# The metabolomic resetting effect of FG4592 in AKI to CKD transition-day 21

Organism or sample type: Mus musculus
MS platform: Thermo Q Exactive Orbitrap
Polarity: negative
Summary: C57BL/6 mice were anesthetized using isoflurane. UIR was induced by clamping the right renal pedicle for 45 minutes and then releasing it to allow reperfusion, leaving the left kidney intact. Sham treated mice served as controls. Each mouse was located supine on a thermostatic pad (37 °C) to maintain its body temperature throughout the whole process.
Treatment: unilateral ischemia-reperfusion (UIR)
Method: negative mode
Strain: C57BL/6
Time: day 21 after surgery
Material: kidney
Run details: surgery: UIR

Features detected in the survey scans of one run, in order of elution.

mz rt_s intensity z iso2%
553.371 740 4.4e4 - -
295.104 740 3.5e4 - -
269.140 740 3.4e4 - -
124.039 741 3.6e5 - -
129.018 741 2.4e5 - -
201.905 741 8.8e4 - -
223.133 741 7.1e4 - -
499.315 741 5.1e4 - -
132.065 741 3.9e4 - -
132.055 741 3.6e4 - -
134.046 742 7.3e5 - -
142.923 742 3.4e5 - -
377.070 742 3.3e5 1 -
335.223 742 2.1e5 - -
185.081 742 6.5e4 - -
680.378 742 3.9e4 - -
178.086 742 3.8e4 - -
299.259 743 8.0e4 - -
120.019 743 4.6e4 - -
426.929 743 4.1e4 - -
305.097 743 3.4e4 - -
161.044 745 8.0e5 - -
191.034 745 2.7e5 - -
132.866 745 2.0e5 - -
134.888 745 7.3e4 - -
600.362 745 5.5e4 - -
223.082 745 5.3e4 - -
112.039 745 5.1e4 - -
424.238 745 4.9e4 - -
277.181 745 4.2e4 - -
112.984 746 7.7e5 - -
142.923 746 3.4e5 - -
424.932 746 1.3e5 - -
134.898 746 5.9e4 - -
83.023 746 5.3e4 - -
285.207 746 5.1e4 - -
333.208 747 3.4e5 - -
590.347 747 1.6e5 - -
420.938 747 1.2e5 - -
396.203 747 1.0e5 - -
125.899 747 6.0e4 - -
178.843 747 5.0e4 - -
594.342 747 4.3e4 - -
353.180 747 3.8e4 - -
199.035 747 3.5e4 - -
483.319 748 3.5e5 - -
305.082 748 2.8e5 - -
422.935 748 1.6e5 - -
315.197 748 1.0e5 - -
118.931 748 5.2e4 - -
484.303 749 4.0e5 - -
409.227 749 2.3e5 - -
195.138 749 1.9e5 - -
179.070 749 1.3e5 - -
241.181 749 7.6e4 - -
564.331 749 4.9e4 - -
168.066 749 4.6e4 - -
239.129 751 6.4e5 1 -
215.051 751 1.5e5 - -
473.039 751 1.1e5 - -
171.065 751 5.7e4 - -
125.899 751 4.6e4 - -
163.050 751 3.6e4 - -
338.982 751 2.7e5 - -
197.807 751 1.6e5 - -
202.965 751 1.5e5 - -
195.810 751 1.3e5 - -
500.058 751 1.1e5 - -
552.368 751 9.9e4 - -
475.035 751 6.3e4 - -
200.949 751 5.3e4 - -
614.347 751 4.1e4 - -
136.014 751 3.3e4 - -
293.213 751 3.3e4 - -
221.121 753 7.8e5 - -
297.047 753 6.5e5 - -
591.350 753 5.6e4 - -
533.005 753 4.5e4 - -
602.071 753 4.4e4 - -
309.207 753 4.1e4 - -
167.931 753 3.7e4 - -
502.056 753 3.4e4 - -
249.149 755 1.8e5 - -
501.057 755 5.6e4 - -
328.195 756 5.4e5 - -
146.023 756 9.5e4 - -
138.001 756 4.9e4 - -
156.029 756 4.8e4 - -
170.081 756 4.5e4 - -
283.192 756 4.0e4 - -
267.114 757 7.2e5 1 -
542.253 757 1.0e5 - -
543.105 757 9.5e4 - -
199.804 757 7.6e4 - -
396.061 757 7.5e4 - -
118.964 757 7.2e4 - -
211.061 757 7.1e4 - -
418.264 757 6.1e4 - -
570.374 757 4.0e4 - -
152.045 757 3.9e4 - -
180.841 757 3.6e4 - -
812.544 757 3.4e4 - -
360.985 758 8.0e5 1 -
166.050 758 2.8e5 - -
212.999 758 6.1e4 - -
323.223 758 4.9e4 - -
134.035 758 4.8e4 - -
162.913 758 4.0e4 - -
114.055 759 8.7e5 - -
365.218 759 1.5e5 - -
575.052 759 9.3e4 1 64
455.028 759 8.2e4 - -
482.047 759 6.4e4 - -
210.077 759 4.1e4 - -
504.272 759 4.0e4 - -
176.034 759 3.4e4 - -
88.039 760 4.6e5 - -
122.023 760 4.0e5 - -
155.864 760 7.9e4 - -
118.040 760 6.3e4 - -
457.025 760 4.6e4 - -
125.899 760 4.5e4 - -
150.038 760 4.3e4 - -
185.092 760 4.2e4 - -
432.195 760 3.4e4 - -
163.907 760 3.3e4 - -
517.083 761 1.7e5 1 -
452.091 761 6.4e4 - -
419.051 761 4.0e4 - -
454.899 761 4.0e4 - -
97.930 761 3.6e4 - -
307.192 761 3.3e4 - -
516.086 761 1.1e5 - -
150.055 761 7.4e4 - -
494.254 761 5.8e4 - -
512.336 761 5.3e4 - -
110.034 761 5.1e4 - -
109.039 761 4.2e4 - -
286.081 761 3.7e4 - -
297.047 762 3.0e5 - -
124.003 762 1.5e5 - -
239.077 762 8.9e4 - -
544.102 762 7.5e4 - -
425.072 762 6.7e4 - -
355.260 762 4.9e4 - -
138.029 762 4.6e4 - -
305.097 762 3.6e4 - -
169.014 762 3.4e4 - -
367.216 763 1.3e5 - -
110.023 763 9.4e4 - -
423.081 763 8.9e4 - -
238.912 763 6.6e4 - -
149.999 763 6.3e4 - -
456.896 763 5.4e4 - -
465.057 763 4.8e4 - -
257.078 763 3.7e4 - -
92.672 764 1.2e5 - -
197.117 764 8.7e4 - -
124.014 764 6.6e4 - -
149.988 764 6.5e4 - -
550.352 764 6.1e4 - -
123.027 764 4.2e4 - -
342.247 764 4.0e4 - -
456.253 764 3.8e4 - -
596.404 765 3.8e5 - -
505.258 765 1.3e5 - -
526.352 765 6.2e4 - -
409.236 765 4.2e4 - -
666.365 767 1.6e5 - -
313.239 767 1.3e5 - -
333.208 767 7.5e4 - -
359.226 767 4.3e4 - -
480.310 768 7.5e5 1 -
621.296 768 5.9e5 - -
424.331 768 3.2e5 - -
530.302 768 2.6e5 1 34
277.181 768 1.8e5 - -
554.338 768 6.5e4 - -
165.018 768 5.3e4 - -
241.217 768 5.2e4 - -
135.084 768 5.0e4 - -
162.030 768 3.8e4 - -
223.028 770 7.4e5 - -
566.347 770 6.8e5 1 -
284.223 770 2.2e5 - -
608.319 770 2.1e5 1 -
432.279 770 1.8e5 - -
221.081 770 8.6e4 - -
598.374 770 5.3e4 - -
286.080 770 4.5e4 - -
351.102 770 4.3e4 - -
134.046 771 7.8e5 - -
160.934 771 3.3e5 - -
676.311 771 2.0e5 - -
557.321 771 1.9e5 - -
481.258 771 1.3e5 - -
540.365 771 1.1e5 - -
612.261 771 1.1e5 - -
154.050 771 7.7e4 - -
102.054 771 7.1e4 - -
167.034 771 5.7e4 - -
487.090 771 3.7e4 - -
533.370 773 3.6e5 - -
524.279 773 1.3e5 - -
123.007 773 1.1e5 - -
446.969 773 7.6e4 - -
124.998 773 5.1e4 - -
595.290 774 7.5e5 1 -
477.247 774 4.2e5 - -
243.196 776 1.2e5 - -
95.023 776 1.0e5 - -
566.251 776 8.0e4 - -
280.237 776 5.4e4 - -
524.300 776 5.3e4 - -
171.065 776 4.2e4 - -
309.207 776 3.8e4 - -
571.289 778 7.5e5 - -
100.932 778 3.2e5 - -
361.239 778 2.7e5 - -
191.107 778 2.6e5 - -
616.362 778 1.1e5 - -
452.279 778 7.7e4 - -
125.899 778 7.6e4 - -
196.983 778 6.0e4 - -
608.358 778 5.8e4 - -
526.115 778 5.5e4 - -
424.077 778 5.3e4 - -
161.934 778 4.4e4 - -
134.889 778 4.2e4 - -
858.679 778 4.1e4 - -
275.169 779 2.9e5 - -
405.232 779 1.7e5 - -
481.258 779 1.5e5 - -
135.049 779 5.4e4 - -
527.318 779 4.0e4 - -
169.014 779 3.8e4 - -
621.305 781 7.0e5 - -
104.034 781 2.0e5 - -
169.833 781 8.0e4 - -
118.014 781 5.3e4 - -
331.268 781 4.4e4 - -
148.042 782 7.7e5 - -
344.136 782 7.4e5 - -
153.867 782 1.1e5 - -
774.539 782 7.7e4 - -
134.888 782 6.5e4 - -
139.050 782 6.4e4 - -
212.999 782 5.1e4 - -
178.086 782 5.0e4 - -
370.160 782 5.0e4 - -
165.029 782 4.8e4 - -
613.433 784 2.7e5 - -
261.186 784 1.9e5 - -
379.278 784 1.1e5 - -
255.197 784 9.4e4 - -
138.001 784 6.3e4 - -
607.199 785 6.0e5 - -
656.202 785 4.5e5 - -
338.216 785 1.1e5 - -
216.853 785 7.5e4 - -
271.228 785 6.9e4 - -
801.549 785 6.7e4 - -
663.485 785 6.6e4 - -
112.002 785 5.3e4 - -
631.199 787 4.7e5 - -
845.575 787 1.2e5 - -
303.197 787 1.1e5 - -
423.242 787 9.9e4 - -
281.249 787 9.1e4 - -
447.222 787 6.2e4 - -
807.502 787 5.8e4 - -
621.305 788 7.9e5 - -
267.197 788 9.8e4 - -
324.200 788 9.1e4 - -
456.253 788 9.1e4 - -
293.213 788 8.6e4 - -
372.205 788 8.4e4 - -
159.938 788 8.3e4 - -
139.002 788 6.1e4 - -
165.066 788 5.6e4 - -
787.535 788 4.7e4 - -
103.040 788 3.4e4 - -
207.138 790 7.0e5 1 -
546.285 790 3.6e5 - -
485.093 790 1.5e5 - -
418.245 790 7.6e4 - -
554.338 790 5.9e4 - -
165.934 792 2.4e5 - -
396.225 792 2.1e5 1 -
481.237 792 1.6e5 - -
115.058 792 9.4e4 - -
527.318 792 8.5e4 - -
401.291 792 7.5e4 - -
515.124 792 7.2e4 - -
126.928 792 6.5e4 - -
437.276 793 3.2e5 1 -
286.185 793 2.3e5 - -
457.236 793 1.6e5 - -
811.533 793 8.4e4 - -
459.203 795 8.0e5 - -
379.215 795 4.3e5 - -
570.285 795 2.0e5 - -
333.208 795 1.7e5 - -
339.233 795 1.2e5 - -
379.202 795 1.1e5 - -
128.070 795 1.0e5 - -
745.551 795 8.9e4 - -
149.987 795 8.8e4 - -
538.351 795 7.2e4 - -
584.357 795 7.2e4 - -
175.115 795 6.5e4 - -
458.240 796 6.6e5 - -
434.237 796 6.0e5 - -
432.223 796 3.8e5 - -
161.912 796 2.2e5 - -
94.809 796 1.2e5 - -
300.255 796 8.6e4 - -
171.102 796 8.3e4 - -
151.997 796 7.6e4 - -
160.060 796 7.1e4 - -
135.970 798 8.6e5 - -
118.925 798 2.5e5 - -
197.066 798 1.1e5 - -
487.090 798 9.3e4 - -
395.061 799 7.3e5 1 40
422.080 799 3.5e5 - -
243.196 799 3.2e5 - -
140.985 799 2.2e5 - -
134.898 799 1.7e5 - -
361.081 799 1.3e5 - -
831.595 799 9.3e4 - -
835.555 799 8.9e4 - -
269.034 799 8.7e4 - -
178.843 799 8.4e4 - -
152.885 799 8.0e4 - -
870.587 799 7.8e4 - -
277.181 801 8.3e5 1 -
269.212 801 8.0e5 - -
524.094 801 3.6e5 - -
138.889 801 2.5e5 - -
202.965 801 2.4e5 - -
739.395 801 2.1e5 - -
210.077 801 1.8e5 - -
463.096 801 1.3e5 - -
457.026 801 1.2e5 - -
576.053 801 1.2e5 - -
475.198 801 1.1e5 - -
749.573 801 9.7e4 - -
313.239 802 4.2e5 - -
498.075 802 3.6e5 - -
139.928 802 3.0e5 - -
454.196 802 2.5e5 - -
370.244 802 2.2e5 - -
543.105 802 1.9e5 1 -
109.932 802 1.8e5 - -
441.102 802 1.8e5 - -
323.021 802 1.7e5 - -
178.025 802 1.4e5 - -
438.299 804 3.0e5 - -
172.957 804 3.0e5 - -
445.190 804 2.7e5 1 -
437.287 804 2.6e5 - -
96.008 804 2.6e5 - -
139.014 804 1.9e5 - -
337.185 804 1.9e5 - -
512.336 804 1.8e5 - -
465.056 804 1.6e5 - -
529.121 804 1.5e5 - -
519.082 804 7.8e4 - -
349.008 804 7.5e4 - -
415.318 805 8.9e5 1 -
145.922 805 6.6e5 - -
126.018 805 5.2e5 - -
287.165 805 3.5e5 - -
144.065 805 3.2e5 - -
113.023 805 2.4e5 - -
93.008 805 2.3e5 - -
110.974 805 2.1e5 - -
115.924 805 1.7e5 - -
327.218 805 1.6e5 - -
102.930 805 1.5e5 - -
191.055 805 8.5e4 - -
125.927 807 5.9e5 - -
142.050 807 4.8e5 - -
101.932 807 4.5e5 - -
126.904 807 4.2e5 - -
274.094 807 3.9e5 - -
393.017 807 3.5e5 - -
232.924 807 3.4e5 - -
142.928 807 3.3e5 - -
333.050 807 3.3e5 - -
810.529 807 2.4e5 - -
738.509 807 2.2e5 - -
98.938 807 2.2e5 - -
133.922 807 2.2e5 - -
500.073 807 2.0e5 - -
722.513 807 1.8e5 - -
452.279 807 1.6e5 - -
900.561 807 1.6e5 - -
392.266 807 1.5e5 - -
